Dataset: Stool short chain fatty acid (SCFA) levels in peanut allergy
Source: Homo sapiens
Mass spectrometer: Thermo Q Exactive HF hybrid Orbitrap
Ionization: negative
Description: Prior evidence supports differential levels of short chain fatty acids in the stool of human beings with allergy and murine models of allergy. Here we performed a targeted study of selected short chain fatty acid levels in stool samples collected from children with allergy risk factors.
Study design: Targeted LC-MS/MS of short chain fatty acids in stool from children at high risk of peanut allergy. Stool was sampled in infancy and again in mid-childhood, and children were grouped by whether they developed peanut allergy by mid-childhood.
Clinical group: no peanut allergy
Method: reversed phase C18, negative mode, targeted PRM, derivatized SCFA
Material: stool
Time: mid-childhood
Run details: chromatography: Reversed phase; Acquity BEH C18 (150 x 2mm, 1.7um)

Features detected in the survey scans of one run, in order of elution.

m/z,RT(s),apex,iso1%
209.8329,566,1.5e4,-
165.8932,566,1.2e4,-
316.9054,566,7.1e3,-
451.1297,566,7.0e3,-
170.8321,566,6.9e3,-
273.1340,566,5.7e3,-
424.9109,566,5.7e3,-
434.1305,566,1.9e4,-
349.9368,566,1.9e4,-
337.2015,566,1.7e4,-
293.8845,566,1.5e4,-
290.8729,566,1.3e4,-
429.8588,566,1.0e4,-
411.8929,566,5.8e3,-
317.8916,566,1.3e4,-
322.8862,566,1.2e4,-
356.1248,566,7.3e3,-
460.1299,566,6.9e3,-
405.1892,566,6.7e3,-
292.9864,566,6.1e3,-
265.0302,566,5.9e3,-
383.2070,567,2.0e4,-
396.8903,567,1.6e4,-
265.8894,567,1.6e4,-
345.1702,567,1.1e4,-
385.1393,567,8.7e3,-
328.8938,567,7.0e3,-
341.1059,567,6.5e3,-
433.8703,567,1.5e4,-
465.0738,567,9.3e3,-
345.9011,567,9.1e3,-
199.0966,567,8.3e3,-
428.0969,567,7.6e3,-
395.1503,567,6.6e3,-
160.9342,567,1.8e4,-
352.8530,567,1.7e4,-
323.1681,567,8.7e3,-
290.9028,567,8.3e3,-
182.9875,567,7.8e3,-
437.0701,567,7.0e3,-
189.9200,567,6.5e3,-
358.8603,568,1.1e4,-
310.8614,568,6.9e3,-
340.2026,568,6.9e3,-
297.2455,568,1.6e4,-
227.1281,568,1.3e4,-
463.8951,568,1.0e4,-
271.1183,568,6.9e3,-
174.9970,569,1.2e4,-
250.9641,569,9.9e3,-
325.0785,569,8.3e3,-
493.1482,569,8.1e3,-
182.9204,569,6.2e3,-
250.8868,569,1.6e4,-
325.1474,569,1.6e4,-
156.9240,569,1.4e4,-
321.9033,569,1.2e4,-
462.1621,569,9.6e3,-
237.1128,569,7.7e3,-
288.9360,569,1.8e4,-
405.0595,569,2.4e4,-
199.8986,569,1.7e4,-
379.9212,569,1.6e4,-
176.8831,569,1.4e4,-
319.0484,570,2.6e4,-
385.0479,570,2.6e4,-
442.0032,571,2.7e4,-
150.9815,571,2.2e4,-
257.9133,571,2.2e4,-
196.1161,571,2.2e4,-
253.1442,571,2.6e4,-
369.0803,571,2.5e4,-
315.1384,571,2.2e4,-
415.0424,571,2.2e4,-
174.9957,571,2.0e4,-
277.0146,571,1.8e4,-
317.9507,571,2.5e4,-
277.1773,571,2.4e4,-
173.1171,571,2.3e4,-
333.0147,571,2.3e4,-
223.1272,571,2.0e4,-
427.8577,571,1.6e4,-
339.0473,572,1.9e4,-
244.9470,572,1.8e4,-
224.7458,572,2.2e4,-
339.0184,572,2.1e4,-
371.2007,572,1.9e4,-
237.1005,572,2.6e4,-
258.9152,572,1.9e4,-
304.1221,573,2.4e4,-
340.0081,573,1.6e4,-
248.9180,574,1.4e4,-
150.9815,574,1.1e4,-
283.9128,574,9.9e3,-
428.1135,574,9.8e3,-
356.9233,574,7.7e3,-
209.9180,574,1.1e4,-
429.1520,574,1.1e4,-
325.8615,574,8.5e3,-
464.8776,574,8.4e3,-
322.9037,574,7.4e3,-
281.1366,574,1.7e4,-
282.9359,574,1.1e4,-
187.9408,574,8.3e3,-
287.1496,574,7.7e3,-
329.2327,574,2.0e4,-
325.2867,574,9.4e3,-
181.0148,574,9.3e3,-
209.9345,574,8.0e3,-
385.1320,574,6.9e3,-
297.2422,575,2.2e4,-
283.0852,575,1.0e4,-
159.1014,575,9.0e3,-
313.1111,575,8.6e3,-
285.1702,575,8.5e3,-
235.9895,575,7.6e3,-
209.0116,575,7.0e3,-
316.8962,575,6.6e3,-
290.9027,575,6.0e3,-
325.9003,575,7.9e3,-
243.9554,575,6.5e3,-
288.9139,575,5.9e3,-
196.9458,576,1.2e4,-
432.8644,576,8.4e3,-
411.8541,576,6.2e3,-
286.9078,576,6.4e3,-
271.0808,576,6.2e3,-
197.9220,576,6.0e3,-
181.9365,576,5.8e3,-
333.1347,576,2.5e4,-
309.1315,576,1.0e4,-
394.8909,576,7.9e3,-
430.8598,576,7.5e3,-
233.9462,576,7.0e3,-
287.1285,576,6.4e3,-
320.8703,576,6.2e3,-
174.0009,576,6.1e3,-
156.9240,577,1.2e4,-
323.1494,577,1.0e4,-
425.1246,577,7.4e3,-
187.1329,577,7.3e3,-
254.9202,577,7.0e3,-
314.9235,577,6.6e3,-
182.9875,577,6.1e3,-
411.1329,577,6.1e3,-
421.2260,577,5.8e3,-
197.1537,577,1.5e4,-
310.8615,577,6.6e3,-
392.8691,577,6.2e3,-
175.0600,577,5.8e3,-
441.1157,578,1.4e4,-
267.1433,578,1.3e4,-
203.0553,578,6.5e3,-
212.9100,578,6.4e3,-
219.8446,578,6.3e3,-
292.9864,578,6.2e3,-
345.1547,578,1.7e4,-
308.1558,578,9.9e3,-
171.9795,578,9.4e3,-
243.1595,578,5.9e3,-
318.0614,578,8.3e3,-
271.1546,578,7.8e3,-
285.1338,578,6.2e3,-
280.9377,578,5.9e3,-
371.1890,579,1.8e4,-
242.1754,579,6.5e3,-
426.8474,579,6.3e3,-
259.9088,579,6.2e3,-
162.0184,579,6.7e3,-
459.8836,579,6.5e3,-
423.1453,579,8.2e3,-
379.2332,579,8.0e3,-
389.8909,579,6.2e3,-
185.0420,579,5.9e3,-
154.9949,579,5.8e3,-
297.0611,579,2.4e4,-
269.1389,579,8.5e3,-
299.0951,579,6.4e3,-
388.8777,579,5.8e3,-
218.9335,580,8.6e3,-
182.9875,580,6.7e3,-
288.9140,580,6.5e3,-
437.8476,580,6.3e3,-
263.8889,580,6.0e3,-
337.8884,580,5.9e3,-
325.0799,580,1.0e4,-
491.0858,580,9.7e3,-
286.9077,580,9.0e3,-
328.1298,580,8.6e3,-
357.1543,580,7.8e3,-
435.1233,580,6.7e3,-
206.0561,580,6.6e3,-
365.8883,580,9.7e3,-
307.1158,580,7.6e3,-
445.0830,580,7.4e3,-
247.8895,580,5.7e3,-
170.8320,580,1.0e4,-
425.1611,580,5.8e3,-
438.2782,581,1.7e4,-
363.8687,581,8.6e3,-
